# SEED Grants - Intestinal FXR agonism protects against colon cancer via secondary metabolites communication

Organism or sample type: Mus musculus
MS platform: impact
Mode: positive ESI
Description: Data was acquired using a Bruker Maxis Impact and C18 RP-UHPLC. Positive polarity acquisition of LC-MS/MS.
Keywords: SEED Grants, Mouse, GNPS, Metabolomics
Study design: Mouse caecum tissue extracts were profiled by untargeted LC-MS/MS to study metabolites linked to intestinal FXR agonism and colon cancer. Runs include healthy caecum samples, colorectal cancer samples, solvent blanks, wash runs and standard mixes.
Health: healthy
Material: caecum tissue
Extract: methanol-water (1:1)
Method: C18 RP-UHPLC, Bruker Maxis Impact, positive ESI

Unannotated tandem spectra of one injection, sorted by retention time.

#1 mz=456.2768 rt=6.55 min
m/z	197.117	211.135	183.101	155.009	196.113	210.132	198.125	330.169	441.258	187.146	98.983	184.105	343.227	151.110	400.326	454.368	167.077	197.230	422.828	130.074	321.283	191.111	161.134	151.980	369.174	423.292	163.148	454.397
rel. int.	1000	624	477	151	115	87	84	69	65	63	59	57	56	52	47	46	44	42	42	39	39	38	37	37	37	36	36	36

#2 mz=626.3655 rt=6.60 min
m/z	292.300	623.031	534.317	624.033	286.067	293.304	310.312	207.007	541.004	535.321	390.278	243.028	109.031	268.057	622.029	559.017	626.371	287.070	184.039	432.286	608.360	232.044	394.981	171.002	225.018	391.274	289.942	476.991
rel. int.	1000	723	433	362	339	227	173	156	149	141	118	103	88	61	61	58	56	49	47	42	39	38	38	36	35	35	33	31

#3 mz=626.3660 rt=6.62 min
m/z	623.030	292.300	286.068	624.035	534.317	293.302	207.005	390.277	310.310	535.321	541.012	287.071	626.375	540.009	622.028	268.058	391.282	516.304	536.327	184.035	171.004	478.994	98.981	393.968	351.961	480.003	269.940	608.357
rel. int.	1000	934	362	341	307	242	190	179	138	133	132	83	78	59	59	57	56	52	49	47	46	43	42	38	38	36	34	33

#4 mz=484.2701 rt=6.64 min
m/z	197.118	198.121	196.111	183.103
rel. int.	1000	131	107	34

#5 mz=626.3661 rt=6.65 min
m/z	623.031	624.033	541.011	622.037	197.117	559.018	542.023	286.063	535.315	540.004	292.301	243.029	478.992	480.007	534.315	476.997	188.068	455.991	288.948	293.300	477.996	558.009	394.970	270.998	211.141	416.964	353.948	212.911
rel. int.	1000	473	125	68	62	50	48	45	43	38	34	33	32	29	29	28	27	27	27	26	26	24	24	23	22	22	21	20

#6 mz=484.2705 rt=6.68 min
m/z	197.117	313.272	196.111	211.133	183.100	198.123	167.041	314.273	365.094	113.042	159.092	169.104	275.186	258.116	270.895	341.101	334.864	207.201	227.105	93.072	185.129	214.079	212.155	361.312	182.095	199.147	435.282	235.175
rel. int.	1000	273	123	83	70	54	41	33	31	29	28	28	27	27	26	24	24	23	22	22	22	22	21	21	21	21	21	21

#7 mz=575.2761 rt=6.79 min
m/z	302.139	303.143	575.278	447.195	301.136	304.150	448.193	184.072	449.284	314.277	241.953	484.344	573.369	295.121	358.220	501.322	288.124	244.946	102.055	121.067	265.039	410.128	95.089	197.112	84.088	237.088	430.315	511.331
rel. int.	1000	329	299	140	125	94	60	57	47	44	41	39	39	36	35	35	35	34	34	34	33	33	33	33	32	32	32	32

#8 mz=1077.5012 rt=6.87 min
m/z	211.134	724.411	997.539	210.129	212.137	725.409	998.563	482.243	120.080	136.074	211.095	104.051	785.887	749.436	393.163	723.389	811.705	1052.321	678.429	570.196	679.378	1019.486	1022.000	132.083	572.285	996.542	402.216	872.240
rel. int.	1000	273	225	199	174	118	100	98	77	68	64	61	59	57	56	56	56	55	54	53	52	52	52	49	49	49	48	46

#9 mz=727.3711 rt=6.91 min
m/z	454.234	455.237	199.108	453.227	182.105	456.241	198.102	326.151
rel. int.	1000	323	168	142	75	69	36	27

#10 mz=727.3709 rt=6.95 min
m/z	454.235	455.243	453.230	199.108	182.105	198.101	183.108	181.101	344.163	436.227	452.217	174.053	211.135	445.220	343.153	603.735	725.464	150.077	326.151	457.249	530.282	274.991	491.467	724.464	405.118	336.143	592.187	121.095
rel. int.	1000	348	222	142	127	98	87	48	39	36	34	31	31	29	29	28	27	27	27	26	26	25	25	25	24	24	24	24

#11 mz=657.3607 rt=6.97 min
m/z	207.005	173.021	317.063	243.025	98.984	281.040	225.015	109.026	171.005	155.010	208.010	127.038	183.002	245.041	299.056	145.051	244.031	110.031	226.019	318.066	263.031	209.012	140.992	197.021	215.030	136.998	97.027	319.076
rel. int.	1000	399	378	362	329	299	292	277	208	203	108	97	79	71	55	38	37	35	35	33	31	30	28	27	26	24	24	23

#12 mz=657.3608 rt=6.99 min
m/z	207.004	173.020	317.062	98.983	243.025	281.042	109.028	171.005	127.040	155.009	183.004	245.044	225.013	208.007	299.049	140.991	145.048	263.022	654.391	319.068	85.029	211.132	318.070	128.040	507.278	282.048	99.034	655.396
rel. int.	1000	516	421	374	327	323	275	267	164	157	131	110	101	81	56	55	43	41	33	33	32	31	30	29	28	27	26	26

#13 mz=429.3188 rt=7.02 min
m/z	429.317	175.148	115.035	91.054	183.115	227.183	147.112	174.152	150.099	411.318	159.095	171.010	357.229	211.139	195.114	101.063	208.093	375.230	350.286	129.087	246.990	334.341	280.280	215.178	184.143	135.120	150.058	149.095
rel. int.	1000	160	139	127	118	110	103	95	91	87	84	84	81	76	71	70	70	69	68	66	66	65	64	64	63	61	60	59

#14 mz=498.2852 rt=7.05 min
m/z	211.134	197.118	498.286	212.137	210.126	198.121	196.112	483.262
rel. int.	1000	460	320	162	74	72	62	30

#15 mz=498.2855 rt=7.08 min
m/z	211.133	197.118	498.285	212.137	210.127	198.121	196.112	483.262
rel. int.	1000	466	312	153	105	64	64	22

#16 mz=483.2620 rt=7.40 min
m/z	211.134	346.694	212.138	197.117	210.126	483.261	347.197	346.189	274.147	398.161	481.245	347.698	196.110	399.164	339.184	198.120
rel. int.	1000	233	165	149	146	132	116	105	94	92	79	45	43	35	34	21

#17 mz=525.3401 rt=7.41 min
m/z	525.338	353.304	184.074	99.083	159.075	148.962	176.149	193.089	155.066	419.347	251.104	204.026	96.087	237.102	505.251	121.102	187.147	189.160	231.204	163.024	229.054	196.162	449.334	175.018	308.336	314.952	166.998	203.100
rel. int.	1000	125	72	55	54	54	48	48	47	47	44	44	42	42	42	40	40	40	40	40	39	39	38	38	38	37	36	36

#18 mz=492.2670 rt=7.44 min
m/z	211.133	197.117	183.102	195.102	212.136	196.110	210.126	198.121	482.254	184.105	182.096	483.254	194.098	468.239
rel. int.	1000	583	284	198	183	99	94	72	71	52	32	29	25	25

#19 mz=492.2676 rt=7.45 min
m/z	211.133	183.102	212.136	197.118	195.102	210.127	196.108	184.105	182.097	482.254	198.120	355.698
rel. int.	1000	285	164	164	158	109	64	49	38	32	30	21

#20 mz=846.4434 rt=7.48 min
m/z	197.117	198.122	196.114	416.319	641.405	211.132	379.290	430.205	572.840
rel. int.	1000	192	102	31	24	23	23	21	20

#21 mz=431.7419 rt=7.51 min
m/z	211.133	212.136	237.113	210.126	209.115	319.192	213.141	239.125	105.070	135.082	151.072	120.066	238.112	415.188	195.100	196.115	194.098	340.158	337.202	231.135	93.112	162.069	346.177	136.120	211.171	414.193	136.086	111.079
rel. int.	1000	185	175	158	158	71	52	49	47	43	43	41	38	32	28	28	28	27	27	27	24	24	24	23	21	21	21	21

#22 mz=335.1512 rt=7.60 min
m/z	140.984	185.009	170.995	174.990	149.010	167.000	131.000	153.992	191.000	189.005	163.004	187.002	201.007	203.019	317.179	142.979	177.019	169.017	158.995	155.000	157.014	168.980	209.013	197.010	132.992	148.989	181.016	176.985
rel. int.	1000	959	763	738	705	677	674	603	580	577	523	507	502	444	443	437	433	431	404	403	396	344	297	296	291	289	285	281

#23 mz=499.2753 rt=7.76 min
m/z	211.133	197.118	482.254	210.127	212.136	198.120	196.113	483.254	121.102	283.151	369.277	195.100	93.073	496.279	209.122	155.082
rel. int.	1000	442	247	146	110	86	67	57	32	31	27	27	24	24	23	20

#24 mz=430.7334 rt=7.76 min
m/z	211.133	235.097	212.136	210.127	236.100	234.089	380.151	237.107	207.102
rel. int.	1000	508	153	104	70	59	30	26	24

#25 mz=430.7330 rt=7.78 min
m/z	211.133	235.097	212.137	236.101	210.126	345.170	234.091	197.119	237.111	317.174	209.118	346.173	380.150	196.111
rel. int.	1000	479	201	111	95	67	50	44	36	29	24	24	20	20

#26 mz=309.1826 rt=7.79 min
m/z	197.118	211.133	265.134	196.112	210.125	212.138	250.115	266.135	198.121	218.869	213.130	238.148	277.092	195.100	292.117	219.871	209.131	215.176	200.859	263.125	264.125	161.062	264.102	199.106	131.086	181.097	261.101	239.129
rel. int.	1000	923	694	474	272	201	129	125	112	105	95	91	89	78	64	63	63	56	54	54	53	52	52	50	50	50	50	49

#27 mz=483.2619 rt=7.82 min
m/z	211.133	197.117	483.258	210.126	422.235	212.137	481.251	346.690	196.110	198.122	346.194	195.099	274.143	423.236	339.184	340.151	183.101	398.159	421.222
rel. int.	1000	418	276	137	133	128	96	96	80	57	55	33	32	32	31	24	23	23	22

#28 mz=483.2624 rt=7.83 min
m/z	211.133	197.117	483.257	210.126	346.691	481.251	212.139	422.235	196.110	198.123	195.101	347.202	346.198	481.367	423.243	213.086	314.172	221.121	274.141	192.058	340.155	347.696	398.160	93.069	188.082	481.325	187.109
rel. int.	1000	359	261	164	141	124	112	95	95	57	41	41	41	35	35	33	31	30	29	26	26	24	22	21	21	21	20

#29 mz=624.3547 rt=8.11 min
m/z	622.029	540.007	211.133	558.017	475.996	477.990	393.968	455.992	331.953	413.976	541.009
rel. int.	1000	127	59	49	46	41	38	30	26	25	23

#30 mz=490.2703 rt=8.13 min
m/z	211.134	353.702	212.137	197.117	210.127	482.255	354.203	346.693	353.197	483.257	412.177	347.194	274.142	354.705	346.190
rel. int.	1000	187	165	120	114	106	84	53	50	45	39	34	28	24	23

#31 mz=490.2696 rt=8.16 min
m/z	211.133	212.139	482.255	353.699	210.127	197.119	483.253	346.695	354.207	347.195	354.701	398.159	346.187	353.197	412.176	196.108	481.257	198.124	413.176	213.147
rel. int.	1000	192	189	153	149	117	65	53	51	46	40	39	38	37	28	26	25	25	24	21

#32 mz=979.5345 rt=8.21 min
m/z	211.133	706.397	212.137	707.400	210.127	705.388	979.533	708.403
rel. int.	1000	300	148	143	99	59	51	35

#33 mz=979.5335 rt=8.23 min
m/z	211.133	706.398	212.138	210.127	707.399	705.387	979.533	708.402
rel. int.	1000	251	147	132	116	69	37	32

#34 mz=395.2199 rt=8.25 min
m/z	189.005	174.990	170.995	173.010	148.963	199.026	177.002	203.020	176.984	191.001	158.998	185.009	116.973	145.018	167.036	156.978	205.015	209.082	367.193	157.016	161.009	331.172	347.187	158.975	187.023	201.022	165.022	143.990
rel. int.	1000	920	340	334	316	246	245	237	233	218	214	189	179	160	133	129	119	118	118	116	106	106	104	103	99	84	82	82

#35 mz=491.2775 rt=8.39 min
m/z	211.133	210.126	212.137	482.257	209.119	196.110	242.115	195.107	197.117	483.259
rel. int.	1000	316	189	48	34	25	25	23	23	22

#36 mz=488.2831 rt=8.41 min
m/z	211.134	210.129	197.116	212.134	209.118	196.112	175.143	314.285	107.050	80.058	482.264	143.083	206.950	177.129	109.097	215.020	306.018	116.071	400.207	203.182	210.165	426.261	183.102	223.088	288.259	460.354	468.239	287.133
rel. int.	1000	367	189	162	138	60	58	52	52	51	47	46	45	44	44	44	44	43	43	40	40	39	39	38	38	38	37	36

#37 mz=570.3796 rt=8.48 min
m/z	211.134	197.118	570.380	212.137	210.126	198.122	196.112
rel. int.	1000	491	402	144	91	65	47

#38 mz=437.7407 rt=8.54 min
m/z	211.134	235.099	210.125	212.137	236.099	234.093	196.109	237.112	195.109	207.103	168.094	412.181
rel. int.	1000	457	190	113	89	58	51	42	35	29	25	21

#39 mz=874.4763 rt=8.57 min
m/z	211.134	210.129	313.271	212.136	331.269	197.110	664.317	871.573	169.124	293.222	202.112	463.327	407.161	513.355	547.432	121.108	415.227	173.135	289.147	197.040	653.392	701.937	300.146	397.198	498.753	666.440	777.052	609.980
rel. int.	1000	155	137	94	65	55	53	53	51	51	50	49	48	48	48	47	47	47	46	46	45	45	44	44	43	43	43	42

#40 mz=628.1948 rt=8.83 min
m/z	355.070	285.009	223.063	299.063	359.030	225.044	303.020	357.066	286.007	224.064	356.071	371.099	267.003	167.058	360.027	429.089	281.054	373.082	300.067	626.440	283.045	301.062	341.015	625.440	358.068	372.103	227.042	268.979
rel. int.	1000	537	507	497	321	311	182	177	170	143	142	121	118	109	104	101	100	91	90	84	78	75	70	66	62	62	61	59

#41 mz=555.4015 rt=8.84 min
m/z	555.404	276.173	553.378	539.403	261.150	246.167	219.099	355.067	233.119	299.056	211.132	262.164	191.107	205.123	275.161	189.121	217.157	185.106	177.091	276.204	259.203	203.138	163.073	331.267	537.393	483.308	203.063	225.044
rel. int.	1000	184	114	113	99	89	79	74	66	66	66	65	63	61	55	54	54	53	53	52	50	49	45	44	42	42	39	39

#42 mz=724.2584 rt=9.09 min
m/z	683.232	685.229	684.237	686.239	667.204	669.211	166.085	335.171	668.224	509.174	399.071	461.040	147.123	554.409	320.000	159.176
rel. int.	1000	587	285	89	67	50	35	31	29	28	26	22	21	21	21	20

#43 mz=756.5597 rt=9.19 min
m/z	756.559	211.134	184.075	212.138	262.088	210.123	131.106	264.263	290.153	579.705	207.077	506.724	185.073	252.261	753.565	339.305	502.336	181.031	341.316	197.124	131.047	365.161	149.102	408.741	371.207	110.103	163.114	238.126
rel. int.	1000	35	33	13	11	9	8	8	8	8	8	8	8	8	8	7	7	7	7	7	7	7	7	7	6	6	6	6

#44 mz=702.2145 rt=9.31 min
m/z	355.068	299.063	285.009	225.042	223.063	359.031	356.074	300.061	341.014	371.102	167.055	357.066	373.082	224.064	429.094	360.025	303.019	361.028	281.052	301.066	358.069	297.082	372.096	286.007	149.045	287.007	430.074	282.050
rel. int.	1000	922	547	500	468	394	370	245	235	233	222	211	161	161	161	160	159	153	141	139	120	115	103	103	98	96	80	76

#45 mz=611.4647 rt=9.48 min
m/z	611.464	233.150	609.441	135.078	123.114	261.144	95.084	609.365	247.140	110.123	263.113	333.231	510.374	593.447	190.136	431.187	175.111	111.003	153.147	132.980	304.189	205.117	293.247	332.230	595.479	169.963	107.089	219.138
rel. int.	1000	280	121	96	95	80	76	70	69	64	63	63	62	62	61	61	59	58	57	57	56	56	55	55	55	55	54	53

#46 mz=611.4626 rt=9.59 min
m/z	611.465	318.223	161.133	166.092	595.471	369.364	287.284	575.194	160.036	337.162	149.096	229.190	425.327	173.052	91.054	280.248	226.867	222.120	165.085	275.162	504.445	499.438	194.098	471.334	275.070	353.324	209.154	211.154
rel. int.	1000	192	117	95	85	76	73	71	69	68	68	68	68	66	64	64	62	61	59	59	59	58	55	54	54	51	49	49

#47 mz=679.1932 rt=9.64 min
m/z	142.937	264.843	462.730	112.072	290.252	282.854	308.863	262.840	289.149	129.095	511.291	369.345	474.252	320.912	291.202	91.055	284.811	97.099	604.207	525.467	317.238	117.063	524.041	478.250	319.259
rel. int.	1000	148	82	78	78	77	76	70	69	68	66	65	63	61	61	59	59	57	57	57	56	55	55	54	53

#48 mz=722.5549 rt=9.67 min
m/z	722.552	184.070	185.075	216.151	442.247	719.459	370.356	455.404	365.363	573.305	132.102	415.142	245.101	642.009	555.510	272.020
rel. int.	1000	30	18	16	15	15	15	15	15	14	14	12	12	12	12	12

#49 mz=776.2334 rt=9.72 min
m/z	355.071	299.062	359.030	356.069	223.067	371.100	303.018	429.093	281.053	300.062	167.058	225.043	360.027	357.072	285.012	373.083	282.046	415.028	607.483	227.042	286.011	142.938	287.004	267.002	190.906	606.475	446.109	297.081
rel. int.	1000	982	823	435	371	371	264	261	236	231	205	160	159	141	137	120	113	113	110	109	101	100	84	83	79	78	78	73

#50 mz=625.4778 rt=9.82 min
m/z	622.029	623.034	540.007	625.483	477.989	623.466	331.953	541.006	558.015	475.994	393.973	413.976	478.992	289.941	455.990
rel. int.	1000	465	128	59	46	46	44	42	39	34	34	32	27	26	20

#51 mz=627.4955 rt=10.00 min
m/z	627.495	625.479	332.227	334.243	333.242	624.030	205.116	233.152	335.250	364.223	219.133	366.233	166.090	220.136	355.072	300.069	331.229	106.076	260.133	175.109	357.061	234.167	347.220	235.127	388.873	176.105	209.113	191.144
rel. int.	1000	907	253	90	86	70	59	56	56	56	53	49	48	45	43	42	39	38	37	37	36	36	36	34	34	34	33	33
